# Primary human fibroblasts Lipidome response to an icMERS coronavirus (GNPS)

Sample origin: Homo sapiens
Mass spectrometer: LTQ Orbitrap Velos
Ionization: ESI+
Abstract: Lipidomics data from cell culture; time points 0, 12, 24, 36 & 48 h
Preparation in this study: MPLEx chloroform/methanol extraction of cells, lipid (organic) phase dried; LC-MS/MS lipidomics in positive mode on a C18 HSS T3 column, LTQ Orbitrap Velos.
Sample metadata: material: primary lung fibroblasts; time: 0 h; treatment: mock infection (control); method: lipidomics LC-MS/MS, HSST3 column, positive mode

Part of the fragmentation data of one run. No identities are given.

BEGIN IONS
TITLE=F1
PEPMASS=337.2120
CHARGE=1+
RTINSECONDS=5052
151.1801 10
179.1949 14
221.1936 8
253.0562 10
261.3088 7
271.3208 8
277.2219 8
279.2119 15
291.2420 10
293.1531 7
295.2043 10
301.3403 19
319.3150 100
320.1826 7
END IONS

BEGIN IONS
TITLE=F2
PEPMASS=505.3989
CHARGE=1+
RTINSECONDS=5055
282.0541 6
283.1237 11
417.2142 12
421.3955 7
429.5149 11
443.4933 7
445.4118 15
447.4225 12
461.4260 7
463.2470 6
471.4557 8
487.5167 100
488.4484 19
496.7244 28
END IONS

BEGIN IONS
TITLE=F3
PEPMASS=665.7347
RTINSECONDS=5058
338.3759 1
352.3922 17
353.3956 8
356.3868 2
357.3894 1
646.7192 6
647.7229 7
665.7336 100
END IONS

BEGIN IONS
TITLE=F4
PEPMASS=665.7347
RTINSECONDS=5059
553.4123 11
605.5128 7
607.6293 4
608.5884 24
609.4743 100
630.6959 10
646.8647 28
647.8184 41
648.7664 13
END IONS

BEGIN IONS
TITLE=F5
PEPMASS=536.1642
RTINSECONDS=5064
149.0443 44
167.0549 13
221.0834 11
223.0627 11
239.0938 6
281.0502 63
299.0608 100
341.0164 8
344.9751 14
359.0271 17
415.0351 60
417.8554 8
476.8685 21
503.1054 10
END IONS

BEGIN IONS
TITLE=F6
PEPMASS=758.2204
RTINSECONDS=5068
149.0443 19
167.0547 5
184.0725 100
221.0833 13
225.0416 10
239.0937 9
281.0499 23
299.0606 41
341.0164 13
355.0685 19
359.0271 26
415.0349 23
429.0871 13
503.1042 6
END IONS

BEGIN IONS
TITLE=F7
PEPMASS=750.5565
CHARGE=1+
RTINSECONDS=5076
364.3143 43
387.3625 43
390.3397 42
392.3200 18
626.8013 40
665.3466 24
690.7041 25
692.6802 16
706.6455 17
707.7463 18
714.7712 26
720.9401 17
732.6843 100
733.6912 66
END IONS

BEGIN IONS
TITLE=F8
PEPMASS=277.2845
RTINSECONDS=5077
132.1007 39
146.1559 100
221.2254 4
231.2100 3
235.2797 4
259.2717 15
END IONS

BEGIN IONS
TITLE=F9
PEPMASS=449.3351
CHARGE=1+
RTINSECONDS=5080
98.0436 34
116.9105 30
123.1170 46
149.0220 100
150.0261 97
150.0634 31
236.8728 32
264.9894 42
378.4229 36
389.8713 34
413.9073 34
414.0604 34
430.4382 34
END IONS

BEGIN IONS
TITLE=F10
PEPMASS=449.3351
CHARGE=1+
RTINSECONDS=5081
85.1028 12
142.1544 27
290.2158 57
291.2094 42
307.2433 8
308.2590 11
309.2903 25
349.2894 8
361.3334 10
389.2710 18
391.4194 15
431.3938 100
432.3285 29
433.1947 33
END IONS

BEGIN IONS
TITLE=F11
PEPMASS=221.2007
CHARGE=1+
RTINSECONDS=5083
151.1221 1
160.9262 2
165.0541 1
179.1054 1
192.1614 1
221.2003 100
END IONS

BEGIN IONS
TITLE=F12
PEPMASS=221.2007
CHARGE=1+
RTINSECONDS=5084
124.9617 3
127.1356 5
133.1678 4
136.1175 3
137.1683 9
147.1665 10
149.9709 3
161.1241 13
165.1134 15
175.2089 11
179.1507 11
193.0682 4
203.1697 100
204.2571 4
END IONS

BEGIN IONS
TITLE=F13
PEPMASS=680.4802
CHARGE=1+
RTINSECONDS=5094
396.2012 5
592.5903 8
593.7783 28
595.3964 15
596.5021 7
619.5232 8
620.6838 8
621.5641 6
622.7498 10
623.8200 6
624.5897 12
645.5033 18
662.5912 100
663.6804 63
END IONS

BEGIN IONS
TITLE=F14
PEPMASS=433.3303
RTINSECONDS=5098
98.9839 100
208.9522 24
210.9491 35
212.9460 4
320.9182 7
322.9153 5
END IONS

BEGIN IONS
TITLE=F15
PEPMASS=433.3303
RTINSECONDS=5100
127.0335 15
141.0927 13
209.0075 8
210.9117 10
275.1893 35
289.1425 36
307.2175 9
318.9148 18
320.8980 100
321.9552 10
322.9258 83
323.9424 8
415.3159 28
416.2823 18
END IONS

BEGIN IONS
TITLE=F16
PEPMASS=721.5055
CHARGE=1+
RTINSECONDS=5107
97.1014 6
122.1645 6
157.8370 5
184.0726 100
185.0763 9
185.2097 7
227.2790 6
236.2368 5
255.0953 6
357.3781 7
434.8092 6
563.0612 5
595.3202 6
685.7167 5
END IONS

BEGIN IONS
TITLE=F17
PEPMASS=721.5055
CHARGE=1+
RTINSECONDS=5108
184.1728 20
381.2887 18
387.1490 17
489.5280 17
595.6379 20
647.5269 21
661.6652 70
662.5165 19
685.6102 34
686.6224 23
703.0291 49
703.8772 100
704.7592 41
705.6522 24
END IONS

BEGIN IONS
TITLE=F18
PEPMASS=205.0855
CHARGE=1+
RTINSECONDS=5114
121.1107 21
135.1710 27
144.1862 11
144.8821 11
149.0923 100
162.0097 7
163.1471 25
164.0804 15
177.1837 10
187.2101 77
END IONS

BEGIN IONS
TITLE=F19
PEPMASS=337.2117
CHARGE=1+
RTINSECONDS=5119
151.0944 4
153.1605 4
183.1665 4
193.2355 7
235.2261 7
241.2978 7
249.3123 6
277.2341 21
279.1478 11
291.3226 5
295.2007 15
301.3040 9
319.3274 100
320.2279 10
END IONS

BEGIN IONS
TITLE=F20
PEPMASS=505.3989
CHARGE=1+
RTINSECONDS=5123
283.0067 8
371.3471 7
379.2740 10
417.2865 18
421.5148 8
443.4218 9
445.2904 18
447.3818 23
461.2630 11
469.4169 8
487.4740 100
488.3337 17
489.1310 9
497.0212 46
END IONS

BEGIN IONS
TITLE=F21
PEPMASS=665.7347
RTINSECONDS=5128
552.5563 5
553.4694 8
605.6494 3
607.5618 3
608.4954 21
609.4796 100
610.5358 4
630.7539 5
646.8495 27
647.7768 34
648.7078 23
END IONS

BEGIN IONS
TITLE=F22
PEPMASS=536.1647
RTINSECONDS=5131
149.0444 44
167.0549 13
221.0835 9
223.0629 10
239.0940 6
281.0504 60
299.0610 100
341.0166 8
344.9753 13
359.0277 16
415.0353 57
417.8558 8
476.8688 18
503.1049 9
END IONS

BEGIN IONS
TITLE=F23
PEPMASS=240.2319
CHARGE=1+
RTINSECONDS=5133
114.1168 4
141.0921 8
164.1964 16
180.2286 22
181.2321 100
198.1968 5
222.2467 19
223.2750 18
END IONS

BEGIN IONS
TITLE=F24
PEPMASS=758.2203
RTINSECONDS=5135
149.0443 19
167.0550 5
184.0727 100
221.0832 13
225.0420 8
239.0940 7
281.0502 21
299.0608 39
341.0166 12
355.0686 18
359.0273 25
415.0354 24
429.0876 14
503.1052 4
END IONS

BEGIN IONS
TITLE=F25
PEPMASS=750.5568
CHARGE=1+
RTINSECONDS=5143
364.4052 59
387.2635 23
390.3792 52
626.7466 44
636.8975 23
652.7179 23
665.4564 56
690.5044 41
691.6996 19
692.6138 31
707.6140 17
714.9836 21
732.6960 100
733.7139 43
END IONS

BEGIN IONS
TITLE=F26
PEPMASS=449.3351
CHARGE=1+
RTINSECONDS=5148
141.1142 36
142.1639 40
289.1748 31
290.1791 41
291.3014 58
308.2393 13
309.2932 16
351.4129 13
389.2762 14
391.4547 14
403.4555 9
431.3675 100
432.4489 37
433.2813 23
END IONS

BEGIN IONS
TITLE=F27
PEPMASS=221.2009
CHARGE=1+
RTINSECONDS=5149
160.9262 2
165.0538 1
221.2003 100
END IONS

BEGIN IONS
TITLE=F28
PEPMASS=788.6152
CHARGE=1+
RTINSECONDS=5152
184.0466 100
185.0170 5
524.5526 4
603.6375 23
647.7734 5
703.3710 6
728.5507 16
729.5908 5
731.6932 4
745.7496 9
746.8947 4
752.7334 6
770.7592 43
771.7150 19
END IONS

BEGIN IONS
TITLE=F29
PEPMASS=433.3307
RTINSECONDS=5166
98.9840 100
208.9525 22
210.9494 29
212.9465 4
320.9181 6
322.9153 4
END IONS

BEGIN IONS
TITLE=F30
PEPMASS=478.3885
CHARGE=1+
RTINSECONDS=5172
95.0857 3
102.1274 5
109.1012 5
167.9935 10
178.8462 3
263.9008 4
304.9044 13
322.9139 27
360.8380 36
418.8527 5
419.8513 100
END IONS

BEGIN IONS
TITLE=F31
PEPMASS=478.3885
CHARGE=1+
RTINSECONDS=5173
361.0211 12
366.2617 11
385.2668 9
415.1669 10
418.1992 20
419.1650 25
420.2495 16
437.2001 14
443.3904 17
459.8519 25
460.5131 100
461.3974 91
462.2528 8
469.8038 18
END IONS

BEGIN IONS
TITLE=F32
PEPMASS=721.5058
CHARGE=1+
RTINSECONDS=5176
95.0855 7
106.8986 8
167.0592 6
171.8052 6
184.0724 100
185.0748 11
189.0723 6
371.1619 7
371.7294 6
477.1699 6
478.6542 6
478.8361 6
685.9261 6
698.9476 7
END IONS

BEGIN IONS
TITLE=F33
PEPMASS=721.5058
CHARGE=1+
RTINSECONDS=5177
475.4984 14
503.5819 16
595.3984 54
633.8158 20
636.3528 17
647.4854 19
660.8367 21
661.6740 45
662.6036 19
663.8104 28
702.9243 53
703.8749 100
704.7661 40
705.6835 17
END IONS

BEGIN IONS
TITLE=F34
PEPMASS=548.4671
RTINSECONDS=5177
94.0653 48
133.0854 100
325.3525 37
370.7875 41
462.3349 39
548.4747 50
END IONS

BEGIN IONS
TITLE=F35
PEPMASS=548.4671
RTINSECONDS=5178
362.0923 8
418.2608 8
463.3698 8
474.5010 7
475.4774 57
488.3161 19
489.3709 19
490.3307 17
491.3645 16
504.4563 9
512.2837 14
530.4414 93
531.4732 100
540.1594 13
END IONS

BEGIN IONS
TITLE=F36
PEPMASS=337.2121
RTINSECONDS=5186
182.1845 5
183.1787 6
225.2130 6
235.1631 6
249.2268 5
277.1930 20
278.1482 6
279.2369 12
283.3258 5
291.3155 12
295.2139 8
301.2720 7
319.2712 100
320.2035 18
END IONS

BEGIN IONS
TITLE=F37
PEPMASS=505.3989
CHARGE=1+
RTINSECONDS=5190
281.1313 14
283.1423 17
285.1769 11
415.1636 10
417.1352 15
431.3202 10
443.5440 12
445.3623 34
447.4168 18
461.3076 10
463.8514 10
487.4520 100
488.4137 17
496.9151 34
END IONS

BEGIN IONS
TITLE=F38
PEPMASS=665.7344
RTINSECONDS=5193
338.3749 1
352.3923 13
353.3955 9
356.3872 2
357.3888 1
646.7194 4
647.7238 8
665.7339 100
END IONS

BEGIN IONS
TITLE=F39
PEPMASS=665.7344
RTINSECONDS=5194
552.5328 6
553.5121 9
607.5226 4
608.5093 27
609.4784 100
610.1719 9
630.7338 7
646.9016 19
647.8339 46
648.8308 19
END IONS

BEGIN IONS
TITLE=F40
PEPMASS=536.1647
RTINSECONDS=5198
149.0443 44
167.0548 13
221.0833 9
223.0627 9
239.0939 6
281.0502 61
299.0607 100
341.0165 8
344.9749 13
359.0272 16
415.0351 59
417.8556 9
476.8684 18
503.1051 9
END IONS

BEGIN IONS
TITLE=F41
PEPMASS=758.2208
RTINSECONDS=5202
149.0442 20
167.0546 5
184.0725 100
221.0831 14
225.0419 9
239.0936 9
281.0499 26
299.0605 41
341.0164 12
355.0684 19
359.0272 26
415.0349 23
429.0869 12
503.1048 5
END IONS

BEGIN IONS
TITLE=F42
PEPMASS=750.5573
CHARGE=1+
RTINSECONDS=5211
364.3166 45
365.2638 11
387.1373 43
390.3719 17
517.8670 10
626.7857 36
632.8999 12
665.4695 14
674.8121 12
690.5779 32
692.3994 12
714.7894 12
732.7922 100
733.6107 33
END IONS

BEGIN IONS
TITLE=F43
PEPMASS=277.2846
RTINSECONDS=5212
132.1181 42
146.1648 100
203.1827 5
221.2173 5
235.2115 5
259.2413 12
END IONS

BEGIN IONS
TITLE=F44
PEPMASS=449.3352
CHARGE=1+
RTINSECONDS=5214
85.0981 8
142.1661 35
289.1988 26
290.2576 39
291.2360 40
308.2700 18
309.2889 27
391.3943 15
392.1747 7
403.4743 9
413.4702 14
431.4144 100
432.4532 23
433.3582 17
END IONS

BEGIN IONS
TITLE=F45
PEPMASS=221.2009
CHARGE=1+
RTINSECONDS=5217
160.9261 2
165.0537 1
179.1058 1
193.1216 1
221.2002 100
END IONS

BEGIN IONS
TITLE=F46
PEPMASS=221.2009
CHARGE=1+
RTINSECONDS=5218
83.0996 4
109.0857 12
125.1353 9
149.1718 9
161.0586 49
161.9798 5
165.1932 20
175.2081 7
179.1430 6
203.2305 100
204.2271 25
END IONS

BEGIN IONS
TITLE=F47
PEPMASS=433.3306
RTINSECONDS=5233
98.9839 100
208.9522 29
210.9491 35
212.9463 5
320.9180 7
322.9142 4
END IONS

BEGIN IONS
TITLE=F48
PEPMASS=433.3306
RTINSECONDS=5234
127.1412 12
141.1208 12
208.8918 8
210.9272 10
275.0656 24
289.2212 24
293.2482 7
318.9797 15
320.9314 100
322.0113 11
322.9299 72
323.8807 9
415.2974 20
416.3430 14
END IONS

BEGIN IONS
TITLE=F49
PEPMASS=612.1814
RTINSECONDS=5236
149.0443 13
221.0831 21
223.0799 7
239.0937 14
281.0501 7
285.0086 8
287.0051 8
299.0609 14
301.0579 12
355.0685 60
356.0694 37
357.0662 100
402.9817 9
417.0331 13
END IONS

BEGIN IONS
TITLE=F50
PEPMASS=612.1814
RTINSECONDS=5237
221.1292 5
281.0201 4
282.0612 3
283.0600 4
355.0748 52
356.0915 37
357.0748 100
358.1240 3
371.1761 4
373.1152 6
579.2260 8
593.5310 4
594.4438 5
595.3839 10
END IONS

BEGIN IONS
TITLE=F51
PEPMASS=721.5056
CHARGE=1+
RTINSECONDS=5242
137.0567 6
176.8441 5
181.0802 7
184.0726 100
185.0741 10
253.3010 6
255.9980 8
346.0962 6
371.1520 6
561.8707 6
708.4656 6
END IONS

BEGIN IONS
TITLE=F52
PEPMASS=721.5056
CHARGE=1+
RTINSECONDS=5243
184.0921 15
595.3622 33
636.1007 18
647.8262 24
661.5096 57
662.7379 16
663.7034 23
675.6792 20
685.9957 38
686.8533 19
702.6554 18
703.7139 100
704.7218 38
705.5890 15
END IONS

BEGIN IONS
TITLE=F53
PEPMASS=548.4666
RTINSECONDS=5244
94.9890 40
106.8970 53
120.9954 100
207.0014 32
213.0357 40
250.9776 39
339.1483 43
375.4255 39
395.9220 45
420.9040 45
490.3386 47
END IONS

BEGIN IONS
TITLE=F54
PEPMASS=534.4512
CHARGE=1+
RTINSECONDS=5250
361.7695 8
385.3809 18
448.7419 10
449.3747 11
458.4855 10
460.4703 7
474.3998 35
475.5066 13
476.5105 17
498.6887 8
499.4346 11
516.4898 100
517.4997 50
525.8229 14
END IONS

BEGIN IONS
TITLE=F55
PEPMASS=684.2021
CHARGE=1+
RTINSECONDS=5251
132.1378 19
149.0442 48
167.0547 13
221.0832 36
225.0418 39
239.0939 23
281.0504 12
285.0087 38
296.3297 16
299.0604 18
341.0164 47
355.0683 30
359.0269 100
552.6053 98
END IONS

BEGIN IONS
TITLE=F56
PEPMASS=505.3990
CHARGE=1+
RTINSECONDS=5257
139.0815 7
221.0794 9
283.1124 13
417.2917 14
431.2700 10
445.3509 13
447.4237 16
459.4433 9
469.4845 10
487.5299 100
488.4078 16
489.2367 12
496.8589 32
497.5149 14
END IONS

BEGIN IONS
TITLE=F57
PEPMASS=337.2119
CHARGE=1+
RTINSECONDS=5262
95.0853 90
106.8963 49
109.1006 100
111.0806 52
111.1160 58
123.0798 61
138.0367 55
139.1139 51
163.2104 58
167.0505 48
175.1460 64
221.1139 54
279.0746 49
319.2597 67
END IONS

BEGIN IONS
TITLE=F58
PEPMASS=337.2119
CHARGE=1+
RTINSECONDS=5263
137.1791 4
181.1765 4
238.2010 7
249.2827 5
262.8072 4
277.2558 14
278.1270 5
279.2697 8
281.1892 5
295.2686 14
301.3064 6
309.2726 4
319.2578 100
320.1490 12
END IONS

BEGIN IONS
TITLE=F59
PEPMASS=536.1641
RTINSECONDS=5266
149.0443 44
167.0548 12
221.0834 10
223.0628 10
239.0938 6
281.0502 60
299.0608 100
341.0169 9
344.9748 13
359.0271 16
415.0351 57
417.8553 9
476.8687 19
503.1049 10
END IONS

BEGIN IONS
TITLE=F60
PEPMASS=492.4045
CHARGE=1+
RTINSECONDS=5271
319.2758 12
343.1357 18
407.1786 15
429.1092 13
432.3606 27
433.3496 20
434.3346 23
447.4766 70
456.3940 17
457.4038 19
474.4380 100
475.4252 50
476.2313 11
477.1629 13
END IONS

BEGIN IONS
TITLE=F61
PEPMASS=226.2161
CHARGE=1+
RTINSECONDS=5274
100.1271 18
122.1311 6
141.1708 28
150.1462 18
155.1736 7
165.1502 5
166.0913 100
167.1356 95
169.2191 4
180.2219 3
184.1443 8
208.2635 28
209.1794 20
END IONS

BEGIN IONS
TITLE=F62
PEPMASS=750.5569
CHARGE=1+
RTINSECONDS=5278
364.3427 39
387.1844 14
390.4698 33
392.3918 17
494.5144 12
540.5587 13
609.7302 15
626.7568 38
665.4694 22
672.8826 16
690.6700 26
729.3578 13
732.8323 100
733.7810 31
END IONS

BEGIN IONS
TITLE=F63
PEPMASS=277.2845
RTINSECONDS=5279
132.1353 33
146.1345 100
146.9033 4
203.1028 4
221.1474 4
235.2536 9
259.2153 13
260.1184 3
END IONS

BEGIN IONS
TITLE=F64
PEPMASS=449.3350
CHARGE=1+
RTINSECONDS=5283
99.1300 10
142.1718 38
143.1769 11
289.3308 25
290.2170 62
291.2129 60
308.2839 14
309.2767 23
389.3510 17
391.2369 21
413.3582 14
431.3706 100
432.4299 39
433.1889 30
END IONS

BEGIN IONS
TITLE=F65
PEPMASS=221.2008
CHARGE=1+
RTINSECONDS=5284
160.9261 2
165.0539 1
179.1059 1
221.2003 100
END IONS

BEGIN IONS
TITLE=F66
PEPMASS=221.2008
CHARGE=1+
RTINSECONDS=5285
104.1397 7
119.1224 5
127.1031 5
129.0300 6
151.1655 17
161.0819 21
162.0756 4
165.1227 29
175.1684 26
203.2167 100
204.2335 8
END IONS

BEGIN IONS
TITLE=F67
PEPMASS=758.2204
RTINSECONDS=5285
149.0442 27
167.0546 8
184.0725 100
221.0831 12
225.0417 14
239.0939 9
281.0499 20
285.0084 7
299.0605 38
341.0166 15
344.9743 10
355.0685 14
359.0270 28
415.0350 14
END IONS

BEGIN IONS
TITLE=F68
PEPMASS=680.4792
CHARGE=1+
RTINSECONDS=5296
593.6985 17
595.4097 17
603.4617 17
619.5661 15
620.5396 23
621.6100 11
622.5370 15
624.4151 32
635.5787 10
644.6197 20
645.6770 9
661.9215 22
662.6788 100
663.6238 80
END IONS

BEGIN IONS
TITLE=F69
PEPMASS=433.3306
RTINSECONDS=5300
98.9839 100
208.9523 28
210.9490 33
212.9455 5
320.9185 6
322.9143 5
END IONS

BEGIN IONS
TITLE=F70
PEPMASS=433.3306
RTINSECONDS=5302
99.1072 6
127.1328 13
141.1460 16
209.0234 9
210.8186 11
275.2161 30
289.0431 32
293.2427 11
318.9106 11
320.9377 100
321.9956 10
322.9200 77
415.3234 23
416.3417 11
END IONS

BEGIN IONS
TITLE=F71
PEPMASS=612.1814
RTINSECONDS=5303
149.0441 14
221.0832 21
223.0795 10
239.0938 13
285.0088 10
287.0054 8
299.0606 13
301.0578 11
355.0684 64
356.0690 36
357.0662 100
402.9810 7
417.0335 12
420.9912 7
END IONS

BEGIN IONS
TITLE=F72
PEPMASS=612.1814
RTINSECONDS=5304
221.1026 5
223.0745 4
281.1116 5
283.0822 6
355.0813 58
356.1479 41
357.1173 100
373.2134 6
579.2912 9
594.5542 8
595.4639 10
END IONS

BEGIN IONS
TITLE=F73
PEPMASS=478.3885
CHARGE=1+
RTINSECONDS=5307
95.0852 5
102.1265 3
123.1164 4
148.8377 4
167.9930 10
237.0390 3
263.8994 7
281.9091 4
304.9029 14
322.9137 34
324.7017 3
357.6989 4
360.8380 34
419.8512 100
END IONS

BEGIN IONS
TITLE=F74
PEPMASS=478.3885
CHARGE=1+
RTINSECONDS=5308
391.3512 17
393.2760 13
405.4483 9
415.4783 9
417.5125 11
418.3545 15
419.2215 21
420.3364 20
433.4365 22
442.5037 12
459.5063 13
460.4253 100
461.3257 81
469.5313 12
END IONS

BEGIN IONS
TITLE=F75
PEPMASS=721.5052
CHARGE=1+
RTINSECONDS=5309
97.0157 6
104.8693 6
106.8971 7
109.1149 6
146.9811 7
184.0728 100
209.2295 7
295.9315 5
301.0725 6
308.0598 6
463.1578 6
469.1900 6
489.1726 6
595.3491 11
END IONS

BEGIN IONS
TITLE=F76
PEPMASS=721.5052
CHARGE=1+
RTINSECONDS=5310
489.3694 12
571.3806 15
633.9762 13
636.4381 19
647.7819 14
660.9980 17
661.6709 38
663.6672 22
677.7137 12
685.7465 19
686.7496 14
703.0254 42
703.8228 100
704.8315 36
END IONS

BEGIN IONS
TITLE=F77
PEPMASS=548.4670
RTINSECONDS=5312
97.0998 49
98.8614 35
106.8954 41
120.9954 50
133.0859 100
160.0161 43
271.9984 38
283.2373 38
306.1404 47
316.0668 35
329.3865 40
490.3361 58
548.4700 59
END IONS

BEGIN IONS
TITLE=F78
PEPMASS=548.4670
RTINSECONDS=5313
379.1294 9
463.2569 11
471.2784 18
474.9135 24
475.5669 48
476.3680 9
488.5486 30
489.3547 11
490.4286 14
505.4878 13
512.7640 14
530.6039 100
531.4932 93
539.9114 18
END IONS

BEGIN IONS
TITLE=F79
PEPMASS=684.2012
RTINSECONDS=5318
132.1380 16
149.0444 31
221.0836 33
225.0421 32
239.0942 21
281.0500 11
285.0090 24
299.0608 18
341.0168 52
355.0687 49
359.0276 100
400.9833 10
429.0871 21
552.6060 89
END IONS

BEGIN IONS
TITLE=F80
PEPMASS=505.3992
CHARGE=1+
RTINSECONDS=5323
281.1073 24
283.0312 16
387.1928 7
416.9187 13
422.8409 6
443.3566 8
445.4235 26
447.3304 7
459.4663 11
469.3747 13
475.7993 8
487.4840 100
488.4978 13
497.1166 25
END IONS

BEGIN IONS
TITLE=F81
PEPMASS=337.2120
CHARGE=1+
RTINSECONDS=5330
125.1623 4
179.0376 8
205.2087 5
213.1252 4
222.0688 4
252.2605 4
277.2082 28
279.2218 8
291.3097 6
293.3297 5
295.3268 6
301.3501 12
309.2476 8
319.3560 100
END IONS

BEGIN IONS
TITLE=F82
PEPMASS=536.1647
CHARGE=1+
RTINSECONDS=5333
149.0444 52
167.0550 16
221.0835 11
223.0629 10
239.0941 7
281.0504 61
299.0610 100
326.9646 5
341.0170 8
344.9753 21
359.0276 16
415.0355 46
417.8561 13
476.8688 13
END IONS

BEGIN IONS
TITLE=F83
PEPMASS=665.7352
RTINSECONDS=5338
483.4965 3
552.3796 4
553.5198 8
605.6938 4
607.7209 4
608.5726 25
609.5070 100
610.4573 6
630.6997 8
647.0048 17
647.8147 29
648.8168 15
END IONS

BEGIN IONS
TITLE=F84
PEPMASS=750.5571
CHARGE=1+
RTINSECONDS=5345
361.2807 18
364.3300 62
386.7391 14
387.4072 12
390.4009 24
626.7948 26
665.5249 15
688.7079 12
690.8209 10
692.5344 16
707.6738 21
718.8727 12
732.7550 100
733.6163 18
END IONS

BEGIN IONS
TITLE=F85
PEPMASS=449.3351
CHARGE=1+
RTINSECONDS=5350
141.0533 38
142.0704 42
289.3062 15
290.1890 43
291.2131 46
308.2776 13
309.2968 19
361.3866 9
389.3009 12
391.3321 9
413.4292 15
431.4146 100
432.3879 20
433.2091 13
END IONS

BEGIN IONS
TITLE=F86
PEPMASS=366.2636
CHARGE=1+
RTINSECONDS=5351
151.1819 6
264.2153 9
281.1411 6
304.7047 7
305.7331 14
306.3526 14
308.2874 10
309.1183 8
310.2489 7
324.2548 8
325.3812 7
348.3732 100
349.2967 32
356.9970 7
END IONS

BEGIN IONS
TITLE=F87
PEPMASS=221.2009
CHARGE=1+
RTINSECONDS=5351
160.9263 1
165.0542 1
221.2003 100
END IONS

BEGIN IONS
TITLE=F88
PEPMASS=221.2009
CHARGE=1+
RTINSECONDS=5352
109.0944 4
119.1211 3
133.1631 20
149.0796 11
153.1062 3
161.1671 21
163.0541 19
165.1712 43
179.2133 18
191.1567 6
203.1977 100
204.1864 16
END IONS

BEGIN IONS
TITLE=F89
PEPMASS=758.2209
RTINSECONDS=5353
149.0442 24
167.0547 8
184.0725 100
221.0833 13
225.0418 13
239.0937 9
281.0502 20
285.0086 7
299.0606 34
341.0164 15
344.9745 9
355.0685 13
359.0270 29
415.0347 15
END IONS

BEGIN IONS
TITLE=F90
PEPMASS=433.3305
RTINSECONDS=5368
98.9839 100
208.9522 29
210.9491 34
212.9458 4
320.9183 6
322.9149 5
END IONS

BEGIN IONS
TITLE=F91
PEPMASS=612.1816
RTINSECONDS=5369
149.0441 35
221.0835 35
239.0938 23
281.0505 13
285.0087 36
286.0089 17
287.0055 29
299.0610 24
301.0580 19
355.0685 64
356.0691 42
357.0664 100
402.9808 16
417.0337 13
END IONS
